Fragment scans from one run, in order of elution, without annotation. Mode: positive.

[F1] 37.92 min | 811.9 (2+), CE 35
m/e|I(rel)
666.3|17
680.3|58
681.1|30
723.1|20
736.8|100
737.5|70
788.6|28
793.7|11
1165.6|20
1166.5|12

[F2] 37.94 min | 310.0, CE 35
m/e|I(rel)
177.1|6
202.0|9
204.0|19
209.1|6
244.1|28
245.2|7
246.1|54
247.1|8
268.0|53
282.0|100

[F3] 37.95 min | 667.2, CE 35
m/e|I(rel)
373.2|15
403.3|17
425.1|18
436.2|9
439.2|9
440.2|100
441.2|11
619.1|52
637.3|27
642.8|32

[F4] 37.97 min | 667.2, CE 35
m/e|I(rel)
373.2|16
403.2|15
425.1|14
436.2|9
439.4|9
440.1|100
441.2|8
619.1|55
637.3|30
642.7|25

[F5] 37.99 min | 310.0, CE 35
m/e|I(rel)
177.1|6
202.0|9
204.0|19
209.2|6
244.1|29
245.2|8
246.0|57
247.0|8
268.0|54
282.0|100

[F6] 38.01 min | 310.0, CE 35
m/e|I(rel)
177.0|5
202.1|9
204.0|19
209.1|6
244.1|28
245.2|7
246.1|53
247.1|8
268.0|53
282.0|100

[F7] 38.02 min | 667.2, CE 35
m/e|I(rel)
355.1|10
373.1|15
403.2|15
425.2|14
440.1|100
618.6|10
619.2|50
637.2|27
642.7|45
643.4|18

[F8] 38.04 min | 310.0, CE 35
m/e|I(rel)
202.0|10
204.0|19
209.1|6
244.0|32
245.2|8
246.1|59
247.1|8
267.9|58
281.4|8
282.0|100

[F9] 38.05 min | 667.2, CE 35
m/e|I(rel)
373.2|15
403.2|14
425.1|15
440.1|100
441.2|10
453.3|10
594.8|10
619.0|78
637.2|27
642.8|98

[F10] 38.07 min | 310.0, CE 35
m/e|I(rel)
202.0|10
204.0|21
208.0|6
209.1|7
244.1|30
245.2|6
246.1|57
247.1|10
267.9|58
282.0|100

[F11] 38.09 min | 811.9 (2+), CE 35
m/e|I(rel)
666.3|14
680.3|54
681.0|26
722.8|14
736.8|100
737.5|58
788.6|30
793.7|10
802.2|11
1165.6|21

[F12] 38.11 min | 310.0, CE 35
m/e|I(rel)
177.0|6
202.0|9
204.0|19
209.1|6
244.1|30
245.2|7
246.1|58
247.1|9
268.0|52
282.0|100

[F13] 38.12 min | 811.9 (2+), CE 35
m/e|I(rel)
666.2|15
680.3|53
680.9|19
723.1|21
736.8|100
737.5|63
788.6|26
794.1|12
802.2|10
1165.6|20

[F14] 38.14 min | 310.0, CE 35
m/e|I(rel)
202.0|10
204.0|20
208.2|6
209.1|5
244.1|30
245.2|8
246.0|53
247.1|7
267.9|53
282.0|100

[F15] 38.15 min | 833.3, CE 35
m/e|I(rel)
439.2|89
453.2|73
483.3|35
605.3|21
637.2|100
649.3|21
713.2|25
785.3|73
803.2|48
824.1|28

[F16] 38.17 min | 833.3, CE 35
m/e|I(rel)
439.1|96
453.2|71
483.2|34
605.3|17
635.3|16
636.3|20
637.3|100
649.2|27
785.2|79
803.2|52

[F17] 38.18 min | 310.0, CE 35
m/e|I(rel)
177.0|6
202.1|10
204.1|18
209.1|6
244.1|30
245.2|9
246.1|56
247.1|9
267.9|55
282.0|100

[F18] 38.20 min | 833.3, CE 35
m/e|I(rel)
439.2|87
453.2|66
483.2|39
605.3|14
636.2|16
637.3|100
649.3|16
713.1|15
785.2|65
803.4|38

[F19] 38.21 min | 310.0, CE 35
m/e|I(rel)
177.0|5
202.0|10
204.0|21
208.1|5
209.1|7
244.1|27
246.0|64
247.0|8
268.0|55
282.0|100

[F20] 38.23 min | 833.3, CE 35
m/e|I(rel)
439.1|100
453.2|62
483.2|42
485.2|17
605.3|20
635.2|17
637.2|99
649.2|22
785.2|75
803.3|53

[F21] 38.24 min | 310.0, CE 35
m/e|I(rel)
177.1|6
202.0|9
204.0|17
209.1|6
244.1|27
245.2|9
246.1|56
247.1|8
267.9|50
282.0|100

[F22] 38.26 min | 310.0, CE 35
m/e|I(rel)
202.0|10
204.0|20
209.1|6
244.1|32
245.1|8
246.1|62
247.1|9
267.9|59
281.4|7
282.0|100

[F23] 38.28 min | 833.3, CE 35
m/e|I(rel)
439.2|77
453.1|59
483.2|32
605.4|30
637.2|100
713.1|44
785.3|62
803.4|48
815.4|33
824.1|67

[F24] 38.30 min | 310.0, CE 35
m/e|I(rel)
177.0|6
202.1|10
204.0|19
209.1|6
244.0|28
245.2|7
246.1|57
247.1|8
267.9|53
282.0|100

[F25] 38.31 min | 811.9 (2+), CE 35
m/e|I(rel)
666.3|14
680.3|51
681.0|55
723.4|13
736.8|81
737.4|100
738.0|23
788.8|30
1165.6|23
1166.6|18

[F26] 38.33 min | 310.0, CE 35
m/e|I(rel)
177.0|5
202.0|9
204.0|18
209.1|6
244.1|29
245.2|7
246.0|55
247.1|9
267.9|51
282.0|100

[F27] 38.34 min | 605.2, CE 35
m/e|I(rel)
378.1|6
390.1|10
393.2|16
408.1|100
409.1|14
421.2|5
557.1|23
574.3|8
575.2|63
587.3|10

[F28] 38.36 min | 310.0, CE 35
m/e|I(rel)
177.1|6
202.0|9
204.0|19
209.1|6
244.1|30
245.1|6
246.1|56
247.1|9
267.9|52
282.0|100

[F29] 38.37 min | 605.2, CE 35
m/e|I(rel)
378.2|5
390.2|8
393.2|13
408.1|100
409.2|14
421.2|6
557.1|18
574.2|7
575.2|54
587.3|10

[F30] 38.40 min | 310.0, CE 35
m/e|I(rel)
177.1|6
202.0|9
204.0|18
209.1|6
244.1|30
245.2|7
246.1|57
247.1|8
267.9|53
282.0|100

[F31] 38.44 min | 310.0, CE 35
m/e|I(rel)
177.0|5
202.0|9
204.0|19
209.1|7
244.1|27
245.3|7
246.1|53
247.0|8
268.0|51
282.0|100

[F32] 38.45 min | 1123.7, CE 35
m/e|I(rel)
863.5|3
994.7|8
1037.6|4
1065.6|100
1066.7|3
1095.7|4
1105.7|27

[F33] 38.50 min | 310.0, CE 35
m/e|I(rel)
177.1|5
202.0|9
204.0|18
209.1|6
244.1|29
245.2|8
246.1|57
247.1|9
267.9|52
282.0|100

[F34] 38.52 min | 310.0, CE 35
m/e|I(rel)
177.0|6
202.0|9
204.0|17
209.1|6
244.1|28
245.2|7
246.1|55
247.1|8
267.9|51
282.0|100

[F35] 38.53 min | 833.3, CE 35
m/e|I(rel)
439.2|82
453.2|62
467.1|15
483.2|44
605.3|21
636.1|17
637.2|100
649.2|25
785.2|52
803.2|56

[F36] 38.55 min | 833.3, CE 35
m/e|I(rel)
409.1|17
439.2|90
453.2|62
483.2|35
605.3|19
636.3|21
637.2|100
649.2|22
785.2|53
803.3|57

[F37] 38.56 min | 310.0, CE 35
m/e|I(rel)
177.1|5
202.0|9
204.0|20
209.1|6
244.0|26
245.0|6
246.0|53
247.0|7
267.9|49
282.0|100

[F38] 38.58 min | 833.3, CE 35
m/e|I(rel)
409.1|16
439.2|91
453.2|58
483.2|33
637.3|100
649.4|23
713.2|18
785.3|49
803.3|56
824.1|30

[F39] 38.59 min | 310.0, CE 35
m/e|I(rel)
177.0|6
202.0|11
204.1|16
209.1|6
244.1|29
245.2|7
246.1|58
247.2|7
268.0|54
282.0|100

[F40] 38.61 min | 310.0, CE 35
m/e|I(rel)
177.0|6
202.1|11
204.1|17
209.1|6
244.1|31
245.2|7
246.0|54
247.0|8
267.9|55
282.0|100

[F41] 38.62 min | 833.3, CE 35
m/e|I(rel)
439.2|89
453.2|67
483.2|33
605.3|26
637.3|100
713.1|40
785.2|56
803.2|63
811.7|26
824.1|58

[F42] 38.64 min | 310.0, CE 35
m/e|I(rel)
177.1|6
202.1|10
204.0|17
209.1|6
244.1|30
245.2|7
246.0|56
247.0|8
268.0|52
282.0|100

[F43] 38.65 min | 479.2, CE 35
m/e|I(rel)
245.1|29
257.2|31
261.0|5
275.1|100
299.2|4
317.2|87
318.1|4
359.1|13
423.2|42
438.1|14

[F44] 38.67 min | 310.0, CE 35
m/e|I(rel)
177.0|5
202.0|9
204.0|20
209.1|6
244.0|28
245.1|7
246.1|57
247.1|8
267.9|50
282.0|100

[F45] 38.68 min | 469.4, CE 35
m/e|I(rel)
193.3|15
237.1|49
332.9|17
400.8|22
403.9|17
421.2|20
423.0|54
437.3|100
451.2|67
454.2|26

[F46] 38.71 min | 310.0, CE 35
m/e|I(rel)
176.9|6
202.0|9
204.0|18
209.1|6
244.1|27
245.2|8
246.1|57
247.1|8
267.9|52
282.0|100

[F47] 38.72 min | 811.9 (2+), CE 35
m/e|I(rel)
666.3|10
680.2|37
681.0|17
722.8|9
737.0|100
788.3|11
789.1|9
793.7|7
802.3|8
1165.6|14

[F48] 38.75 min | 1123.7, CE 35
m/e|I(rel)
863.5|2
994.6|8
1037.6|4
1065.6|100
1066.6|3
1095.7|4
1105.6|24

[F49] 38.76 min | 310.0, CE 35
m/e|I(rel)
177.1|6
202.0|9
204.1|18
209.1|6
244.0|31
245.3|8
246.0|54
247.1|9
267.9|51
282.0|100

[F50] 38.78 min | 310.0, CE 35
m/e|I(rel)
177.0|5
202.0|10
204.1|19
209.1|6
244.1|28
245.2|6
246.0|54
247.0|8
268.0|53
282.0|100

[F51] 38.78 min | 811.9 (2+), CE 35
m/e|I(rel)
666.3|9
680.3|36
681.0|17
723.0|13
737.0|100
738.0|8
788.4|11
789.1|10
793.7|8
1165.6|15

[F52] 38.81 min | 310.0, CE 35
m/e|I(rel)
202.0|10
204.0|19
208.1|5
209.1|6
244.1|25
245.2|8
246.0|54
247.1|8
268.0|55
282.0|100

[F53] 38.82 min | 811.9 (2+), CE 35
m/e|I(rel)
666.3|14
680.5|69
723.1|20
736.8|100
737.6|61
788.4|15
789.1|15
794.1|11
1164.6|11
1165.6|20

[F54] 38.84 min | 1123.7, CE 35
m/e|I(rel)
863.5|2
994.6|8
1037.6|4
1065.6|100
1066.6|3
1095.6|3
1105.6|24

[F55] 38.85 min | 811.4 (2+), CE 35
m/e|I(rel)
666.1|13
680.2|53
681.1|11
722.7|12
736.7|100
737.6|20
788.2|18
801.8|7
1164.5|14
1165.6|13

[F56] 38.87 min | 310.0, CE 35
m/e|I(rel)
177.1|6
202.1|10
204.0|17
209.1|6
244.1|28
245.2|7
246.1|57
247.1|8
267.9|54
282.0|100

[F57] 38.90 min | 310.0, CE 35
m/e|I(rel)
202.1|9
203.9|19
208.1|5
209.1|6
244.1|30
245.2|8
246.1|56
247.1|8
267.9|51
282.0|100

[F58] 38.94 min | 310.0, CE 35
m/e|I(rel)
177.0|6
202.0|10
204.0|19
209.0|6
244.0|28
245.2|6
246.1|56
247.1|8
267.9|52
282.1|100

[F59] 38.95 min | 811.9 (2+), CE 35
m/e|I(rel)
666.3|14
680.3|50
681.0|30
723.0|20
736.8|100
737.5|64
788.6|29
793.8|10
1165.6|22
1222.6|10

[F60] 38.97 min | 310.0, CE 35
m/e|I(rel)
177.0|6
202.0|10
204.0|19
209.1|6
244.0|30
245.2|8
246.1|55
247.1|8
267.9|50
282.0|100

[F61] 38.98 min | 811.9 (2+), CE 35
m/e|I(rel)
666.2|15
667.0|14
680.3|53
681.0|52
723.6|18
736.8|96
737.5|100
789.1|23
1165.6|22
1166.6|17

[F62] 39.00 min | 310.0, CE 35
m/e|I(rel)
202.0|9
204.1|19
208.1|5
209.1|6
244.0|29
245.2|7
246.1|59
247.1|8
267.9|54
282.0|100

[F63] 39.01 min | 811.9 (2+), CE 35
m/e|I(rel)
666.3|14
680.3|55
681.0|34
723.0|21
736.8|100
737.5|71
788.6|30
1164.6|11
1165.6|20
1166.6|12

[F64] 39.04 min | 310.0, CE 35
m/e|I(rel)
177.1|6
202.0|11
204.0|20
209.1|6
244.1|30
245.2|8
246.0|56
247.1|9
267.9|55
282.0|100

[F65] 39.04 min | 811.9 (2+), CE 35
m/e|I(rel)
666.3|15
680.3|56
681.1|33
723.1|20
736.8|100
737.5|82
788.4|15
789.1|19
802.3|12
1165.6|20

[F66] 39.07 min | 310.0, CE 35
m/e|I(rel)
177.1|5
202.1|9
204.0|19
209.1|6
244.0|29
245.2|8
246.0|56
247.1|8
267.9|53
282.0|100

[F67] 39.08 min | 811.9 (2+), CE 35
m/e|I(rel)
666.3|13
667.1|10
680.5|77
723.1|22
736.8|100
737.5|67
788.6|30
793.8|13
1165.5|21
1166.5|12

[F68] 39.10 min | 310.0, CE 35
m/e|I(rel)
177.0|6
202.0|10
204.0|20
209.1|5
244.0|29
245.1|5
246.1|59
247.1|8
267.9|55
282.0|100

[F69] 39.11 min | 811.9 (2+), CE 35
m/e|I(rel)
666.4|16
680.4|59
681.1|28
722.9|15
736.8|100
737.5|64
788.4|16
789.1|16
793.7|10
1165.6|22

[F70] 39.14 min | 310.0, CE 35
m/e|I(rel)
177.0|5
202.0|10
204.1|20
209.1|6
244.1|27
245.2|8
246.1|57
247.1|8
267.9|53
282.0|100

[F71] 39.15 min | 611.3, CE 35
m/e|I(rel)
195.1|13
397.3|42
398.3|91
399.3|27
437.2|13
448.2|40
449.2|100
450.2|34
578.2|27
579.3|15

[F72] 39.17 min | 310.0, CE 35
m/e|I(rel)
177.1|5
202.0|9
204.1|19
209.1|6
244.1|29
245.1|6
246.1|56
247.1|9
267.9|53
282.0|100

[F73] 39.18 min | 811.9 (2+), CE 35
m/e|I(rel)
666.2|14
680.3|53
681.1|27
723.0|21
736.8|100
737.5|56
788.4|21
789.1|12
793.8|11
1165.5|22

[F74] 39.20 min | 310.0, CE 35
m/e|I(rel)
202.0|10
204.1|17
208.1|5
209.1|6
244.1|28
245.3|9
246.1|53
247.2|8
267.9|50
282.0|100

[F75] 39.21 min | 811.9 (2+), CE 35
m/e|I(rel)
666.2|15
680.3|59
681.1|43
722.8|14
736.8|95
737.5|100
788.7|36
793.8|14
1165.6|21
1166.6|14

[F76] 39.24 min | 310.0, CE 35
m/e|I(rel)
177.1|5
202.0|9
204.0|18
208.1|5
244.1|28
245.3|7
246.0|54
247.1|9
267.9|52
282.0|100

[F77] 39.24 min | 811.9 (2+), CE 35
m/e|I(rel)
666.3|13
680.3|51
680.9|22
722.9|14
736.8|100
737.5|62
788.4|15
789.1|15
794.1|11
1165.5|20

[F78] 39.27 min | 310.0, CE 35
m/e|I(rel)
177.0|6
202.1|11
204.0|21
209.1|7
244.0|31
245.2|8
246.1|52
247.1|9
267.9|57
282.1|100

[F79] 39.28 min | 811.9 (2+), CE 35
m/e|I(rel)
680.2|29
681.0|26
722.8|8
723.5|9
737.1|100
738.0|11
788.7|18
794.1|10
1165.6|10
1166.5|9

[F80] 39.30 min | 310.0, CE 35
m/e|I(rel)
177.0|6
202.0|11
204.0|19
209.1|6
244.1|29
245.1|6
246.1|60
247.1|9
267.9|56
282.0|100

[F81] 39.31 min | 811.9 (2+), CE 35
m/e|I(rel)
666.3|9
680.3|36
681.0|19
723.1|14
737.0|100
738.0|8
788.6|20
793.7|7
802.3|7
1165.5|14

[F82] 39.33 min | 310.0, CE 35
m/e|I(rel)
177.0|5
202.0|9
204.0|18
209.1|6
244.1|28
245.1|9
246.1|58
247.1|9
267.9|52
282.0|100

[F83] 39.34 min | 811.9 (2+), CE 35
m/e|I(rel)
666.3|14
680.3|54
681.0|24
723.1|21
736.8|100
737.5|52
788.6|27
793.8|11
802.2|10
1165.6|20

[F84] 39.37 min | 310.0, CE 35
m/e|I(rel)
177.0|6
202.0|10
204.0|18
209.1|6
244.1|29
245.2|7
246.1|55
247.1|9
268.0|54
282.0|100

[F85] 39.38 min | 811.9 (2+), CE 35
m/e|I(rel)
666.3|15
680.3|54
681.0|24
722.8|12
736.8|100
737.5|54
788.6|28
793.7|11
802.3|10
1165.5|19

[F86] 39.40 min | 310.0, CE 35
m/e|I(rel)
177.0|5
202.0|9
204.0|19
209.1|7
244.0|27
245.2|7
246.1|59
247.1|8
267.9|54
282.0|100

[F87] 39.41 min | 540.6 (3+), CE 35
m/e|I(rel)
247.2|10
434.7|16
440.7|17
444.4|10
497.3|11
522.5|30
523.4|26
525.9|18
530.9|15
736.4|100

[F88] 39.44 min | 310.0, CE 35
m/e|I(rel)
202.0|9
204.0|19
208.1|5
209.1|6
244.0|29
245.2|9
246.0|57
247.1|7
268.0|53
282.1|100

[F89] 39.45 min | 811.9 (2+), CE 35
m/e|I(rel)
666.6|13
680.3|54
681.1|19
722.8|14
736.8|100
737.5|48
788.4|16
789.1|12
793.7|11
1165.6|18

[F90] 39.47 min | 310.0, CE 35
m/e|I(rel)
202.0|9
204.0|20
208.1|5
209.1|7
244.1|30
245.1|6
246.0|58
247.1|8
267.9|56
282.0|100

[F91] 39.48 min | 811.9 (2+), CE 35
m/e|I(rel)
666.3|14
680.3|60
681.1|23
723.1|19
736.8|100
737.5|57
788.4|16
789.0|15
794.1|10
1165.6|21

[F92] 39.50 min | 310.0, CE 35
m/e|I(rel)
177.1|6
202.0|9
204.0|20
209.1|6
244.0|28
245.2|7
246.1|56
247.1|8
267.9|51
282.0|100

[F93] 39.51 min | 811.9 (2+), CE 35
m/e|I(rel)
666.3|13
680.3|51
681.0|27
722.9|13
736.8|100
737.5|61
788.6|26
793.7|11
1165.5|20
1166.6|9

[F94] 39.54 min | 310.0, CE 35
m/e|I(rel)
176.9|6
202.1|9
204.0|20
209.1|6
244.0|30
245.2|7
246.1|55
247.1|8
268.0|56
282.0|100

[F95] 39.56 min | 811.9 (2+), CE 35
m/e|I(rel)
666.6|17
680.3|53
681.0|29
723.1|19
736.8|100
737.5|61
788.6|26
793.8|11
1164.6|10
1165.6|20

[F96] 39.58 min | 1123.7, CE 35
m/e|I(rel)
863.5|3
994.6|7
1037.6|4
1065.6|100
1066.6|4
1095.6|4
1105.6|23

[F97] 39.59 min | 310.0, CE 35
m/e|I(rel)
177.1|5
202.0|9
204.1|18
209.1|7
244.0|27
245.2|7
246.1|56
247.2|8
267.9|52
282.0|100

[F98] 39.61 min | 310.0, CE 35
m/e|I(rel)
177.1|6
202.0|10
204.0|18
209.1|5
244.0|29
245.2|6
246.0|58
247.1|8
267.9|55
282.0|100

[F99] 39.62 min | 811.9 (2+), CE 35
m/e|I(rel)
666.2|14
680.3|55
681.1|35
723.1|23
736.8|100
737.5|73
788.7|31
793.8|11
1165.6|20
1166.5|12

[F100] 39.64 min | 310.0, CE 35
m/e|I(rel)
177.1|6
202.1|8
204.0|18
209.1|6
244.1|29
245.2|7
246.0|53
247.1|9
267.9|52
282.0|100

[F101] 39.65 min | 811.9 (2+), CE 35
m/e|I(rel)
666.3|15
680.3|55
681.0|28
722.8|14
723.5|10
736.8|100
737.5|67
788.7|27
802.3|10
1165.6|22

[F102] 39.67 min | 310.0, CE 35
m/e|I(rel)
177.0|6
202.0|9
203.9|19
209.2|5
244.1|28
245.2|7
246.0|53
247.1|7
267.9|54
282.0|100

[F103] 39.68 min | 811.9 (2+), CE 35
m/e|I(rel)
666.3|13
680.3|51
680.9|25
722.8|11
723.6|10
736.8|100
737.5|71
788.7|27
1165.6|20
1166.6|13

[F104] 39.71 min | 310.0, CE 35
m/e|I(rel)
202.1|9
204.1|20
208.1|6
209.1|7
244.0|29
245.2|8
246.0|57
247.1|8
267.9|54
282.0|100

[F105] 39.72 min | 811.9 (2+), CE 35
m/e|I(rel)
666.6|11
680.3|35
681.1|19
722.8|8
737.0|100
738.0|8
788.6|19
793.8|8
1165.7|13
1166.6|6

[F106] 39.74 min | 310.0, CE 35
m/e|I(rel)
177.1|6
202.0|9
204.0|18
209.2|6
244.1|28
245.2|7
246.1|55
247.1|9
267.9|53
282.0|100

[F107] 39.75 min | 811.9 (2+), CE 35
m/e|I(rel)
666.2|13
680.2|51
681.0|47
723.6|15
736.8|82
737.5|100
788.7|30
794.2|14
1165.5|19
1166.6|16

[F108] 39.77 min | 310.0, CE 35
m/e|I(rel)
177.0|7
202.0|10
204.0|19
209.1|6
244.0|30
245.0|5
246.0|59
247.1|8
267.9|55
282.0|100

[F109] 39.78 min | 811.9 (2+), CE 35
m/e|I(rel)
666.3|9
680.3|33
681.0|21
722.8|8
737.0|100
738.0|8
788.6|19
794.2|8
1165.6|13
1166.6|8

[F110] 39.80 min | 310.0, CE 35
m/e|I(rel)
177.1|6
202.0|9
204.1|17
209.1|6
244.1|27
245.2|7
246.1|55
247.2|9
267.9|54
282.0|100

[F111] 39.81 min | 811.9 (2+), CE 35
m/e|I(rel)
666.3|9
680.3|33
681.1|18
722.8|9
737.0|100
738.0|8
788.4|11
789.1|10
794.0|9
1165.6|14

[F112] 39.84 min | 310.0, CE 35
m/e|I(rel)
177.1|6
202.0|10
204.0|20
209.1|6
244.1|27
245.1|5
246.1|57
247.1|8
267.9|52
282.0|100

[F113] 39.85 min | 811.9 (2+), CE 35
m/e|I(rel)
666.3|13
680.3|51
681.0|27
723.1|20
736.8|100
737.5|56
788.6|26
793.8|12
1164.6|10
1165.6|18

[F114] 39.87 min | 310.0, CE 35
m/e|I(rel)
177.0|5
202.0|9
204.0|18
209.1|5
244.1|27
245.1|5
246.1|58
247.1|8
268.0|53
282.0|100

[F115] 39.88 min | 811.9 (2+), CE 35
m/e|I(rel)
666.3|15
680.3|58
681.1|22
722.9|14
736.8|100
737.5|59
788.4|16
789.1|15
793.7|12
1165.6|21

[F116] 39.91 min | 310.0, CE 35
m/e|I(rel)
177.1|6
202.1|9
204.1|19
209.1|7
244.0|29
245.2|8
246.1|56
247.1|8
267.9|54
282.0|100

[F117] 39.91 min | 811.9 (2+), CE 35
m/e|I(rel)
666.2|13
680.2|47
681.0|39
722.8|13
723.5|12
736.8|100
737.6|69
788.7|30
1165.6|19
1166.6|12

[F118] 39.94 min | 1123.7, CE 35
m/e|I(rel)
863.5|2
994.6|7
1037.7|4
1065.6|100
1066.6|3
1095.8|4
1105.7|24

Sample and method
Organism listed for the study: Hevea brasiliensis
Mass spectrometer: LTQ-FT (Thermo Fisher Scientific)
This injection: isolate: KDRI2022_MSR1_SSP002; tissue: leaf; organism: Hevea brasiliensis
Study: Hevea brasiliensis leaf metabolite analysis
Accession: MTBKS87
